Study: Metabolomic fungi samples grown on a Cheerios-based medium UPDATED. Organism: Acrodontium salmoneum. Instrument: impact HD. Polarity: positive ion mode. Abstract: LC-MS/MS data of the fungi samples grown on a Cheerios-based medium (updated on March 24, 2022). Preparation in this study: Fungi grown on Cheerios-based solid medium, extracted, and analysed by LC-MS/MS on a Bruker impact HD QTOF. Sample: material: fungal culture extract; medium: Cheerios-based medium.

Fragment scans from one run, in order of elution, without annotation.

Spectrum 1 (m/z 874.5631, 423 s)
m/z;RelativeIntensity
816.4879;30
818.5002;28
872.5488;871
874.5632;1000

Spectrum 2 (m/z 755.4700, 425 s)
m/z;RelativeIntensity
123.0421;17
137.0577;13
179.0695;11
181.0833;13
195.0983;17
197.0798;14
209.0784;18
211.0921;13
223.0961;9
237.1115;16
267.1201;15
323.1450;10
341.1556;9
397.1802;10
699.4035;35
700.4139;17
753.4507;26
755.4703;1000

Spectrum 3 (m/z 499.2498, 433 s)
m/z;RelativeIntensity
121.0636;311
123.0413;1000
137.0564;450
179.1047;396
181.0832;819
193.0833;342
195.0981;681
197.0777;366
209.0778;481
223.0942;461
237.1098;743
253.1034;293
255.1205;713
267.1207;316
295.1535;493
309.1695;283
497.2321;429
499.2494;392

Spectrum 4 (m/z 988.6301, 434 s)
m/z;RelativeIntensity
123.0429;10
197.0806;6
237.1070;6
253.1088;6
255.1211;6
932.5678;18
933.5765;10
986.6162;79
988.6309;1000

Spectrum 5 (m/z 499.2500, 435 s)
m/z;RelativeIntensity
123.0418;1000
137.0560;336
165.0506;228
179.0650;263
181.0832;528
195.0988;515
197.0783;336
209.0773;305
223.0938;314
237.1104;569
251.1257;271
253.1031;254
255.1182;503
267.1207;326
295.1494;323
309.1660;209
497.2578;232
499.2531;225

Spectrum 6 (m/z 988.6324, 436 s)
m/z;RelativeIntensity
137.0576;7
932.5706;20
933.5815;6
986.6171;162
988.6311;1000

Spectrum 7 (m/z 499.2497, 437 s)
m/z;RelativeIntensity
121.0632;280
123.0407;1000
137.0572;426
179.0674;293
179.1060;294
181.0815;589
183.0632;318
195.0973;659
197.0782;379
209.0795;402
223.0936;406
237.1097;604
253.1048;365
255.1183;485
267.1182;421
295.1499;476
311.1468;281
497.2681;281

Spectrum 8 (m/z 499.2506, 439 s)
m/z;RelativeIntensity
123.0411;753
137.0565;554
181.0828;1000
183.0623;289
193.0829;322
195.0986;548
197.0781;385
209.0791;407
223.0929;501
237.1101;821
251.1269;307
253.1012;316
255.1185;772
267.1213;483
295.1558;470
497.2284;287
497.2704;385
499.2565;333

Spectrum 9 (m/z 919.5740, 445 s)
m/z;RelativeIntensity
123.0418;9
137.0583;6
181.0847;8
195.0992;6
197.0776;11
209.0783;10
211.0935;9
255.1164;5
863.5090;25
864.5148;13
917.4813;7
919.5734;1000

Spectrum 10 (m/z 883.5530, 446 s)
m/z;RelativeIntensity
123.0406;29
137.0593;15
181.0827;12
195.0975;14
197.0765;19
209.0769;10
239.0871;10
251.0906;15
253.1054;19
253.1415;13
387.2015;14
441.2061;11
455.2238;10
459.2187;11
467.2314;17
827.4909;27
881.5374;17
883.5526;1000

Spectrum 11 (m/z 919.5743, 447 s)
m/z;RelativeIntensity
181.0829;6
863.5109;26
864.5149;13
919.5740;1000

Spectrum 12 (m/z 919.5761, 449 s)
m/z;RelativeIntensity
181.0827;5
266.1478;8
279.1555;6
407.2409;6
863.5151;22
864.5209;11
919.5757;1000
